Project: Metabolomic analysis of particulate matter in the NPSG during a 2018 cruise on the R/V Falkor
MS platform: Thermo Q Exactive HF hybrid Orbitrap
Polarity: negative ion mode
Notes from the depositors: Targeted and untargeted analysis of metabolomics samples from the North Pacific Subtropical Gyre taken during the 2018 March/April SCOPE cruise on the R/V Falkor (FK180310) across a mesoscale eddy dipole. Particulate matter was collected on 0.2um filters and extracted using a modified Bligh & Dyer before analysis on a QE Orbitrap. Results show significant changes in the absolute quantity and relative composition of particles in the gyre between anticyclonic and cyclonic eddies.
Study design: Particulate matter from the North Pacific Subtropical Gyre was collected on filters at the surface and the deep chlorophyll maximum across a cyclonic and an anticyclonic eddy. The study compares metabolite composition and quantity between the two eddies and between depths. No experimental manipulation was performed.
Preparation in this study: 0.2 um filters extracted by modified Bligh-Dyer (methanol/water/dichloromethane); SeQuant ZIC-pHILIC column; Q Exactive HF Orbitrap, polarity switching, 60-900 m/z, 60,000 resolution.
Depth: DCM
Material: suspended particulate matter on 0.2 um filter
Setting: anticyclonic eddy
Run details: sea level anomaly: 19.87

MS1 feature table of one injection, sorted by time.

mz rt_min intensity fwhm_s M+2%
183.066 3.19 9.2e4 5 -
60.982 3.20 5.5e5 6 -
347.172 3.20 3.5e5 39 -
283.119 3.20 1.3e5 35 -
260.122 3.20 1.2e5 22 -
215.165 3.20 1.2e5 5 -
261.097 3.22 2.5e5 33 -
199.133 3.22 1.3e5 20 -
301.166 3.22 1.2e5 13 -
118.040 3.23 3.4e5 10 -
153.091 3.23 1.2e5 12 -
161.045 3.23 1.2e5 19 -
87.044 3.25 3.4e5 33 -
60.870 3.27 5.0e5 17 -
82.040 3.27 4.5e5 5 -
96.056 3.27 1.9e5 29 -
75.008 3.27 1.8e5 95 -
60.973 3.27 1.1e5 12 -
169.050 3.27 6.9e4 6 -
61.027 3.28 2.4e5 9 -
363.166 3.28 1.9e5 94 -
162.959 3.28 1.1e5 19 -
407.193 3.28 1.0e5 8 -
101.023 3.30 1.6e5 77 -
261.135 3.30 1.5e5 44 -
60.979 3.31 1.4e5 36 -
349.187 3.31 1.4e5 15 -
311.169 3.31 1.2e5 17 -
150.085 3.33 1.3e5 10 -
157.086 3.33 1.3e5 8 -
151.039 3.33 1.1e5 7 -
277.166 3.34 1.6e5 19 -
128.034 3.34 9.7e4 11 -
125.060 3.36 9.8e4 20 -
148.923 3.37 2.2e5 13 -
80.916 3.37 2.1e5 13 -
103.039 3.39 1.5e5 34 -
199.061 3.39 6.9e4 5 -
150.921 3.40 2.4e5 11 -
78.918 3.40 1.8e5 22 -
110.035 3.42 2.4e5 4 -
63.999 3.42 1.3e5 13 -
194.076 3.43 5.2e5 19 -
60.974 3.43 1.7e5 59 -
299.114 3.43 1.1e5 16 -
189.113 3.43 9.5e4 7 -
115.039 3.45 2.3e5 79 -
195.082 3.45 1.6e5 24 -
200.173 3.45 1.2e5 22 -
165.019 3.46 1.5e5 80 -
169.086 3.46 1.0e5 7 -
293.161 3.48 1.3e5 6 -
239.140 3.49 1.1e5 8 -
228.932 3.49 9.9e4 6 -
198.078 3.51 1.5e5 7 -
214.080 3.51 9.9e4 7 -
215.165 3.51 9.0e4 13 -
373.187 3.53 1.7e5 59 -
83.049 3.53 1.1e5 15 -
287.150 3.53 1.0e5 11 -
203.056 3.53 9.9e4 10 -
87.008 3.54 4.8e5 229 -
560.876 3.54 1.9e5 58 -
61.005 3.54 1.8e5 25 -
345.156 3.54 1.8e5 41 -
100.039 3.54 1.3e5 16 -
329.161 3.54 1.3e5 18 -
76.990 3.54 1.3e5 47 -
121.065 3.54 8.9e4 7 -
128.034 3.56 1.1e5 19 -
154.086 3.56 7.7e4 8 -
110.975 3.57 2.9e5 4 -
60.975 3.57 2.0e5 36 -
231.124 3.57 1.4e5 9 -
123.044 3.57 7.7e4 5 -
186.006 3.59 3.7e5 13 -
227.337 3.59 2.2e5 19 -
122.035 3.59 1.7e5 8 -
137.940 3.59 1.3e5 5 -
134.071 3.59 1.1e5 9 -
119.034 3.60 1.4e5 33 -
87.044 3.62 3.5e5 64 -
61.007 3.62 1.7e5 37 -
447.224 3.62 8.9e4 6 -
60.870 3.63 4.7e5 10 -
110.975 3.63 3.6e5 12 -
65.013 3.63 3.4e5 7 -
319.140 3.63 1.3e5 48 -
61.017 3.65 2.6e5 7 -
122.966 3.65 1.2e5 27 -
449.240 3.65 1.0e5 16 -
205.108 3.65 7.8e4 10 -
132.983 3.65 6.8e4 8 -
290.133 3.66 1.5e5 66 -
359.171 3.66 1.3e5 21 -
117.055 3.66 1.1e5 44 -
185.118 3.66 1.1e5 17 -
249.098 3.68 1.3e5 40 -
325.185 3.70 1.3e5 31 -
321.156 3.70 1.0e5 12 -
150.055 3.70 9.4e4 27 -
71.013 3.71 1.8e5 22 -
349.187 3.71 1.2e5 15 -
200.173 3.73 1.2e5 14 -
163.062 3.74 3.1e5 10 -
110.035 3.74 2.6e5 17 -
97.040 3.74 1.4e5 11 -
161.045 3.74 1.2e5 27 -
329.161 3.76 1.2e5 6 -
124.998 3.76 1.2e5 52 -
293.125 3.76 1.0e5 24 -
405.213 3.77 1.6e5 92 -
365.182 3.77 1.4e5 26 -
117.091 3.77 1.1e5 9 -
134.046 3.79 1.3e5 11 -
260.122 3.79 1.1e5 12 -
215.128 3.79 1.0e5 8 -
65.013 3.80 5.6e5 5 -
82.029 3.80 5.2e5 9 -
92.024 3.80 5.1e5 5 -
82.040 3.80 5.0e5 18 -
171.067 3.80 4.6e5 5 -
148.051 3.80 4.6e5 6 -
118.040 3.80 4.1e5 5 -
81.045 3.80 3.9e5 8 -
111.055 3.80 3.1e5 12 -
61.018 3.80 2.8e5 5 -
138.066 3.80 2.5e5 10 -
124.051 3.80 2.5e5 9 -
66.009 3.80 2.3e5 15 -
146.071 3.80 2.2e5 8 -
99.019 3.80 2.0e5 7 -
299.150 3.80 1.4e5 62 -
167.071 3.80 7.9e4 9 -
164.082 3.80 6.7e4 6 -
120.056 3.82 5.7e5 5 -
105.045 3.82 4.3e5 5 -
131.035 3.82 4.2e5 7 -
130.040 3.82 3.9e5 6 -
134.035 3.82 3.8e5 6 -
123.055 3.82 3.2e5 7 -
175.061 3.82 3.2e5 12 -
186.078 3.82 3.0e5 9 -
147.067 3.82 2.2e5 12 -
133.051 3.82 2.2e5 10 -
162.066 3.82 1.8e5 10 -
114.935 3.83 5.7e5 37 -
61.017 3.83 5.6e5 10 -
111.044 3.83 1.2e5 31 -
119.034 3.83 1.0e5 8 -
103.039 3.83 1.0e5 5 -
311.169 3.83 9.3e4 16 -
80.964 3.85 4.1e5 31 -
84.950 3.85 3.3e5 10 -
61.009 3.85 1.9e5 20 -
61.003 3.86 2.0e5 7 -
75.008 3.86 1.7e5 18 -
245.139 3.86 1.6e5 44 -
157.015 3.86 1.3e5 21 -
85.998 3.86 1.2e5 10 -
277.166 3.88 1.8e5 39 -
137.044 3.88 1.4e5 16 -
100.039 3.88 1.1e5 25 -
393.214 3.89 1.2e5 24 -
153.091 3.89 1.1e5 16 -
239.140 3.89 1.0e5 19 -
363.167 3.92 1.8e5 60 -
249.098 3.92 1.6e5 40 -
331.140 3.94 1.8e5 21 -
213.073 3.94 1.3e5 6 -
84.008 3.95 1.8e5 28 -
76.990 3.95 1.5e5 48 -
186.078 3.95 1.4e5 5 -
162.067 3.95 1.2e5 5 -
169.086 3.95 1.1e5 42 -
246.930 3.95 1.0e5 6 -
93.000 3.97 2.5e5 14 -
449.240 3.98 1.2e5 7 -
60.973 4.00 1.7e5 14 -
349.187 4.00 1.3e5 40 -
287.150 4.00 1.1e5 10 -
361.151 4.03 1.3e5 8 -
119.034 4.05 1.5e5 45 -
180.093 4.05 1.4e5 19 -
293.161 4.05 1.1e5 20 -
211.097 4.05 1.0e5 7 -
227.337 4.06 1.8e5 10 -
257.140 4.06 1.5e5 53 -
137.940 4.06 1.3e5 21 -
146.024 4.06 1.1e5 7 -
117.055 4.06 8.7e4 8 -
75.993 4.08 1.3e5 14 -
214.080 4.08 1.2e5 16 -
114.935 4.09 5.6e5 23 -
60.974 4.09 1.7e5 8 -
111.055 4.09 1.6e5 8 -
213.073 4.09 1.1e5 11 -
301.166 4.11 1.5e5 41 -
114.019 4.11 1.4e5 8 -
133.051 4.11 1.3e5 8 -
